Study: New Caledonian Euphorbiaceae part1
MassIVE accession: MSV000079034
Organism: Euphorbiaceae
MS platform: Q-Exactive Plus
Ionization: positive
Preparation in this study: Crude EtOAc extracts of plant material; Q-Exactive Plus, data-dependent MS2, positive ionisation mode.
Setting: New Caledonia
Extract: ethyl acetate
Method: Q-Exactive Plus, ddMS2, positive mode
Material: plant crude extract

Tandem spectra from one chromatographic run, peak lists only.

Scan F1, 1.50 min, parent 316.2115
ProductMz	Abundance
62.0606	0.06
81.0704	0.10
102.0916	1.00
123.1169	0.28

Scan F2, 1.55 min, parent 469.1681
ProductMz	Abundance
63.9439	0.10
95.0106	0.07
112.0134	0.09
113.0211	0.17
157.0473	0.04
185.0420	0.21
201.0368	0.09
203.0520	0.07
232.0704	1.00
233.0747	0.12
259.0782	0.19
275.0892	0.10
438.1498	0.18
439.1558	0.12
469.1678	0.53

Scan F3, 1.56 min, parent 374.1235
ProductMz	Abundance
123.0442	0.86
147.0441	0.09
163.0392	0.09
165.0549	0.07
175.0392	0.14
177.0545	0.89
178.0579	0.08
189.0547	0.22
201.0546	0.12
205.0494	1.00
206.0532	0.09
217.0493	0.45
222.0765	0.11
225.8856	0.06
229.0498	0.09
234.0759	0.05
297.0745	0.06
311.0906	0.15
339.0854	0.04

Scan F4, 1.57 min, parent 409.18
ProductMz	Abundance
95.0859	0.01
137.1324	0.01
203.0541	0.01
230.8818	0.01
409.1833	1.00

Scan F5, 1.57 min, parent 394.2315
ProductMz	Abundance
266.1835	0.29
267.1854	0.03
394.2312	1.00

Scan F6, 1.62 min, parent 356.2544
ProductMz	Abundance
85.0652	0.12
96.0811	0.07
113.0599	0.10
114.0915	1.00
131.1179	0.11
190.1225	0.06
208.1331	0.22
227.1753	0.13
244.2018	0.06

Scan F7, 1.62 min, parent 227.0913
ProductMz	Abundance
55.0185	0.05
73.0290	0.47
123.0440	0.11
140.0467	0.41
155.0701	0.38
167.0037	0.05
181.0493	1.00
181.0849	0.05
182.0527	0.08
209.0804	0.14

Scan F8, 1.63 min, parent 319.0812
ProductMz	Abundance
121.0651	0.11
153.0181	0.24
171.0287	0.06
179.0338	0.04
181.0133	0.07
199.0236	1.00
200.0274	0.05
241.0488	0.09
245.0804	0.09
301.0704	0.04

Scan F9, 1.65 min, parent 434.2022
ProductMz	Abundance
57.0341	0.06
71.0497	0.73
75.0447	0.07
83.0496	0.07
85.0288	1.00
91.0546	0.15
97.0288	0.06
111.0443	0.05
129.0546	0.32
147.0651	0.07

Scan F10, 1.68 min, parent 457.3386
ProductMz	Abundance
96.0812	0.12
114.0914	1.00
131.1180	0.14
209.1644	0.07
226.1913	0.05
227.1751	0.43
228.1591	0.22
244.2019	0.18
327.2268	0.08
340.2596	0.15
341.2438	0.04
357.2852	0.08
439.3269	0.19
440.3134	0.07

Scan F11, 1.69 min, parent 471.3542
ProductMz	Abundance
96.0812	0.20
113.1077	0.05
114.0915	1.00
132.1020	0.11
209.1647	0.46
226.1913	0.08
227.1753	0.62
228.1593	0.77
229.1624	0.06
245.1856	0.49
322.2483	0.31
340.2595	0.28
341.2421	0.43
358.2697	0.56
359.2726	0.08
453.3434	0.34
454.3330	0.13
471.3542	0.60

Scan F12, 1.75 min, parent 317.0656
ProductMz	Abundance
101.0236	0.23
119.0492	0.10
121.0646	0.05
147.0439	1.00
148.0474	0.07
153.0182	0.06
165.0541	0.05
215.0185	0.52

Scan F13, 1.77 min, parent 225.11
ProductMz	Abundance
62.0191	0.16
64.0148	0.09
71.9297	0.04
121.0651	0.05
137.0116	0.28
146.9958	0.13
151.0752	0.61
155.0225	0.11
162.0671	0.05
165.0065	1.00
165.0909	0.34
166.0079	0.15
167.0700	0.24
168.0781	0.15
183.0167	0.13
192.0776	0.05
193.0855	0.24
210.0888	0.06
225.1117	0.05

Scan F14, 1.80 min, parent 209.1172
ProductMz	Abundance
69.0704	0.13
71.0497	0.20
79.0547	0.12
93.0702	0.17
105.0704	0.11
107.0493	0.15
107.0858	0.34
121.0650	0.26
121.1013	0.28
125.0597	0.13
131.0855	0.74
135.1167	0.11
145.1010	0.41
149.0960	1.00
153.0545	0.12
163.1116	0.31
165.0907	0.14
167.1066	0.13
185.9274	0.14
191.1065	0.55
203.9382	0.41
209.1167	0.44

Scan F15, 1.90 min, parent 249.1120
ProductMz	Abundance
129.0700	0.17
131.0856	0.33
143.0854	0.08
145.0644	0.08
157.0645	0.14
159.0803	0.74
161.0961	0.18
170.0725	0.09
171.0802	0.19
175.0756	0.08
187.0751	0.55
188.9247	0.08
189.0912	0.27
198.0681	0.05
199.0758	0.05
203.0709	0.09
204.0779	0.37
216.0788	0.15
219.1008	0.05
226.9542	0.11
231.1010	0.21
249.1118	1.00

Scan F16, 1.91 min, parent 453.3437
ProductMz	Abundance
69.0704	0.07
96.0811	0.34
113.1076	0.17
114.0915	1.00
115.0950	0.04
208.1811	0.05
209.1647	0.89
210.1673	0.08
226.1912	0.31
227.1754	0.18
228.1592	0.33
321.2650	0.05
322.2486	0.71
323.2533	0.10
339.2753	0.10
340.2579	0.11
435.3329	0.35
436.3381	0.06
453.3434	0.51

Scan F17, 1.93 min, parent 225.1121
ProductMz	Abundance
62.0190	0.05
85.0288	0.08
123.1169	0.06
137.0121	0.11
150.0674	0.07
151.0753	1.00
152.0787	0.07
153.0549	0.05
162.0673	0.18
165.0065	0.33
165.0910	0.55
166.0941	0.05
167.0701	0.39
168.0779	0.33
176.0831	0.09
181.0853	0.08
183.1013	0.08
192.0770	0.09
193.0858	0.35
194.0918	0.07
210.0882	0.15
225.1119	0.18

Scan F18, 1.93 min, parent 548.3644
ProductMz	Abundance
64.1673	0.37
87.0446	0.12
89.0601	1.00
133.0858	0.25

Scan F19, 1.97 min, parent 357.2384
ProductMz	Abundance
85.0653	0.23
96.0811	0.10
113.0600	0.16
114.0915	1.00
132.1019	0.11
190.1225	0.06
208.1332	0.21
227.1753	0.07
228.1591	0.20
245.1859	0.09

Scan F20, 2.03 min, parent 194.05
ProductMz	Abundance
133.0284	0.85
134.0317	0.13
137.0596	0.16
149.0597	0.12
165.0546	0.18
166.0581	0.04
178.0260	0.37
179.0295	0.07
194.0528	1.00

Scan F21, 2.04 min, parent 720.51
ProductMz	Abundance
362.2393	0.01
380.2515	0.01
475.3264	0.01
493.3342	0.01
494.3415	0.01
606.4233	0.01
720.5072	1.00

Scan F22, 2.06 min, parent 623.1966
ProductMz	Abundance
71.0496	0.17
85.0288	0.27
327.0862	1.00
328.0891	0.10
353.1042	0.17
357.0964	0.89
358.1014	0.08
367.1174	0.16
381.0966	0.54
382.1013	0.11
393.0982	0.11
395.1124	0.04
405.0973	0.18
423.1082	0.14
441.1180	0.10

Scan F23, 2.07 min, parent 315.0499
ProductMz	Abundance
121.0285	0.07
137.0232	0.07
165.0182	0.12
175.0024	0.20
193.0130	0.31
221.0079	0.55
228.0417	0.06
239.0183	0.57
240.0220	0.04
244.0364	0.07
255.0286	0.13
256.0352	0.04
259.0604	0.05
272.0314	0.38
283.0234	0.11
287.0547	0.53
288.0579	0.07
300.0263	1.00
301.0296	0.11
315.0496	0.49

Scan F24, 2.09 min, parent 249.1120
ProductMz	Abundance
129.0698	0.22
131.0854	0.33
143.0853	0.08
144.0568	0.07
145.0649	0.08
157.0647	0.16
159.0803	0.79
160.0836	0.07
161.0958	0.21
170.0715	0.07
171.0800	0.17
173.0596	0.07
187.0752	0.57
188.0793	0.07
189.0909	0.29
199.0755	0.10
204.0778	0.33
205.0846	0.07
216.0779	0.14
221.1166	0.09
231.1012	0.23
249.1118	1.00

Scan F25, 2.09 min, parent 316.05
ProductMz	Abundance
137.0234	0.07
147.0441	0.15
165.0181	0.14
175.0025	0.23
193.0131	0.34
194.0166	0.06
215.0185	0.23
221.0080	0.52
222.0112	0.11
239.0183	0.53
240.0217	0.10
244.0368	0.07
255.0285	0.13
272.0314	0.38
273.0351	0.11
283.0240	0.11
287.0548	0.49
288.0582	0.15
300.0263	1.00
301.0299	0.31
302.0419	0.50
316.0532	0.15

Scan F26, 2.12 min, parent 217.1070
ProductMz	Abundance
55.0549	0.09
83.0496	0.18
85.0652	0.05
87.0444	0.05
89.0237	0.04
89.0600	0.08
101.0599	0.13
111.0442	0.59
127.0754	0.07
129.0546	0.10
155.0701	1.00
156.0735	0.06
157.0108	0.06
173.0807	0.41
217.1068	0.21

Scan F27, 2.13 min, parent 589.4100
ProductMz	Abundance
588.4097	1.00
589.4127	0.88

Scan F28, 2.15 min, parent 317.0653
ProductMz	Abundance
147.0438	0.08
215.0183	0.12
302.0419	0.81
303.0455	0.08
317.0653	1.00

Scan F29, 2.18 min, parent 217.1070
ProductMz	Abundance
55.0549	0.10
61.0113	0.04
63.9800	0.11
83.0496	0.18
85.0653	0.04
87.0445	0.05
89.0237	0.05
89.0603	0.07
101.0600	0.15
111.0442	0.58
127.0752	0.06
129.0548	0.10
155.0701	1.00
156.0733	0.07
157.0109	0.35
173.0808	0.40
217.1063	0.21

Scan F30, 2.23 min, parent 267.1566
ProductMz	Abundance
73.0473	0.03
82.1105	0.01
91.0575	0.05
184.1232	0.01
220.8840	0.02
267.1565	1.00

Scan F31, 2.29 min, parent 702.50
ProductMz	Abundance
64.2209	0.02
702.4965	1.00

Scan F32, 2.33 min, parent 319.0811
ProductMz	Abundance
107.0495	0.57
114.0918	0.05
123.0442	0.04
135.0442	0.04
153.0181	0.04
165.0186	0.05
167.0342	0.12
179.0339	0.21
182.0213	0.05
183.0289	1.00
184.0326	0.06
185.0596	0.06
197.0446	0.04
199.0235	0.15
213.0544	0.13
241.0496	0.66
242.0531	0.06
245.0808	0.29
258.0522	0.08
272.0677	0.04
273.0757	0.07

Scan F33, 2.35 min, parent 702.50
ProductMz	Abundance
64.2221	0.03
702.4966	1.00

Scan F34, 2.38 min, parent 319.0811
ProductMz	Abundance
107.0494	0.67
108.0527	0.08
135.0440	0.07
168.0053	0.04
179.0338	0.17
183.0287	0.54
184.0321	0.08
241.0493	1.00
242.0527	0.29
245.0805	0.18
246.0839	0.05
258.0518	0.09
272.0677	0.05
273.0744	0.08

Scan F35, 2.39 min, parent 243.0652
ProductMz	Abundance
149.0234	0.94
150.0266	0.06
215.0703	1.00
216.0737	0.11
243.0655	0.10

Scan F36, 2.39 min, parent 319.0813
ProductMz	Abundance
107.0494	0.59
135.0441	0.07
179.0338	0.16
183.0287	0.49
241.0493	1.00
242.0528	0.11
245.0805	0.17
258.0522	0.08
272.0675	0.06
273.0751	0.07

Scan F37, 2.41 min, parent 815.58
ProductMz	Abundance
64.0255	0.03
64.0293	0.02
815.5808	1.00

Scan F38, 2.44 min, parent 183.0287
ProductMz	Abundance
168.0054	0.97
169.0089	0.05
183.0289	1.00

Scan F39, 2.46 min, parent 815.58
ProductMz	Abundance
63.9516	0.02
63.9559	0.08
63.9587	0.02
76.0726	0.01
81.0734	0.01
86.9067	0.01
104.9503	0.01
282.9587	0.01
477.1861	0.01
498.0214	0.01
815.5807	1.00

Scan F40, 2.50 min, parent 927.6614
ProductMz	Abundance
927.6613	1.00

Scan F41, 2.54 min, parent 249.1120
ProductMz	Abundance
129.0699	0.18
131.0855	0.31
141.0697	0.06
143.0855	0.08
144.0567	0.06
145.0649	0.06
157.0647	0.16
159.0804	0.72
160.0837	0.06
161.0961	0.21
170.0722	0.07
171.0801	0.17
173.0597	0.07
187.0752	0.53
189.0908	0.28
199.0750	0.11
204.0780	0.33
205.0838	0.06
216.0778	0.11
221.1168	0.07
231.1015	0.22
249.1119	1.00

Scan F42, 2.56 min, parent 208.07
ProductMz	Abundance
121.0648	0.03
136.0518	0.09
148.0517	0.11
151.0752	0.66
152.0786	0.11
163.0387	0.07
163.0752	0.06
179.0701	0.51
180.0734	0.11
191.0336	0.11
192.0413	0.28
193.0449	0.06
208.0682	1.00

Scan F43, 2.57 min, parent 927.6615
ProductMz	Abundance
927.6613	1.00

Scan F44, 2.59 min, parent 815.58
ProductMz	Abundance
219.8514	0.01
293.2816	0.01
293.3161	0.01
530.5625	0.01
815.5804	1.00

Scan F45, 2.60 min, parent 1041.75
ProductMz	Abundance
1040.7455	0.82
1041.7477	1.00

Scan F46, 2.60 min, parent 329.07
ProductMz	Abundance
114.0915	1.00
121.0286	0.12
132.1016	0.07
151.0388	0.12
179.0339	0.11
207.0286	0.08
212.0459	0.04
227.1755	0.05
228.1594	0.18
240.0419	0.06
245.1855	0.06
253.0336	0.23
258.0520	0.05
268.0356	0.09
273.0753	0.05
286.0469	0.23
296.0310	0.13
298.0462	0.04
301.0703	0.47
302.0743	0.05
314.0418	0.19
329.0654	0.29

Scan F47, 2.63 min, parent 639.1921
ProductMz	Abundance
71.0496	0.09
85.0288	0.13
331.0807	1.00
332.0840	0.10

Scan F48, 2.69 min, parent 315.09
ProductMz	Abundance
167.0339	0.08
195.0285	1.00
196.0316	0.07
198.0158	0.14
213.0389	0.68

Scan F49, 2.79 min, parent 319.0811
ProductMz	Abundance
163.0387	0.28
168.0050	0.09
183.0286	1.00
184.0319	0.15
186.0155	0.08
319.0807	0.07

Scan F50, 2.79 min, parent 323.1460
ProductMz	Abundance
95.0865	0.02
114.0916	0.04
137.0598	0.03
161.0595	0.17
199.0764	0.03
203.0857	0.02
209.1646	0.02
221.0261	0.02
231.0800	0.13
259.0753	0.19
260.0829	0.10
263.1067	0.09
276.0786	0.07
288.1948	0.04
291.1005	0.25
292.1060	0.04
295.1360	0.02
306.2068	0.08
323.1465	1.00

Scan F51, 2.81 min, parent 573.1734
ProductMz	Abundance
114.0913	0.45
195.0287	0.04
202.0596	0.49
203.0645	0.04
209.1640	0.04
228.1594	0.05
341.1030	0.04
344.0633	0.05
363.0838	1.00
363.6736	0.05
364.0874	0.08
375.0833	0.04
393.0968	0.29
573.1701	0.08

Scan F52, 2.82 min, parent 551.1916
ProductMz	Abundance
54.9013	0.04
72.1010	0.05
114.0917	0.37
131.0488	0.04
201.0538	0.05
205.0489	0.10
249.0516	0.06
252.2616	0.05
275.0085	0.05
281.0800	0.22
293.0809	0.10
309.0759	0.33
321.0753	0.65
323.0911	0.40
341.1015	1.00
342.1061	0.16

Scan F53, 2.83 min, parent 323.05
ProductMz	Abundance
114.0914	0.16
119.0487	0.05
127.8340	0.04
137.0597	0.08
147.0433	0.05
161.0591	0.09
176.9705	0.04
183.0284	0.07
202.9948	1.00
204.0012	0.07
221.0052	0.09
231.0805	0.22
259.0753	0.16
260.0817	0.05
263.1058	0.09
276.0806	0.05
291.1005	0.36
292.1063	0.06
306.2050	0.10

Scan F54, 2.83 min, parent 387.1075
ProductMz	Abundance
103.0545	0.09
118.0414	0.05
131.0492	0.27
132.0576	0.05
148.0517	0.05
149.0233	0.05
160.0519	0.06
163.0752	0.05
167.0701	0.05
173.0596	0.06
176.0467	0.12
177.0544	0.09
178.0623	0.10
179.0338	0.24
180.0780	0.05
191.0701	1.00
192.0775	0.39
369.0963	0.06

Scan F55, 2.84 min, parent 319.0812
ProductMz	Abundance
64.0045	0.11
121.0650	0.06
147.0441	0.05
153.0182	0.15
163.0388	0.28
168.0054	0.08
183.0288	1.00
184.0320	0.05
186.0159	0.07
197.0444	0.07
198.0476	0.07
199.0236	0.61
200.0272	0.05
241.0495	0.06
245.0806	0.05
303.0449	0.04
319.0807	0.08

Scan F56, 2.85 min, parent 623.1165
ProductMz	Abundance
64.0473	0.07
64.0511	0.13
114.0916	0.15
202.9950	1.00
221.0051	0.14
323.0531	0.08

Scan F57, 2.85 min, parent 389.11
ProductMz	Abundance
103.0546	0.09
104.0578	0.06
118.0416	0.05
131.0493	0.28
132.0520	0.18
148.0521	0.05
149.0233	0.06
160.0519	0.06
161.0563	0.07
173.0598	0.05
174.0630	0.05
176.0468	0.12
177.0520	0.14
178.0611	0.12
179.0340	0.22
179.0664	0.09
180.0373	0.19
191.0703	0.75
192.0743	1.00
193.0808	0.35
194.0834	0.06
370.1004	0.07

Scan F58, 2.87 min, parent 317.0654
ProductMz	Abundance
121.0284	0.04
197.0446	0.08
302.0420	1.00
303.0454	0.11
317.0654	0.67

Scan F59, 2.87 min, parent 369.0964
ProductMz	Abundance
103.0545	0.10
118.0414	0.06
131.0492	0.32
132.0575	0.09
148.0517	0.06
149.0232	0.06
160.0518	0.10
161.0597	0.08
163.0752	0.05
173.0595	0.07
176.0467	0.16
177.0182	0.06
177.0544	0.06
178.0624	0.11
179.0338	0.23
191.0702	1.00
192.0777	0.44
369.0970	0.06

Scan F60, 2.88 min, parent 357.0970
ProductMz	Abundance
105.0700	0.04
119.0493	0.05
133.0648	0.08
146.0361	0.11
147.0441	0.15
148.0521	0.05
149.0232	0.08
161.0597	1.00
162.0673	0.19
177.0182	0.11
179.0339	0.41
180.0779	0.09
191.0338	0.85
192.0372	0.16
195.0286	0.05
219.0289	0.34
220.0322	0.07
311.0913	0.09
339.0861	0.14
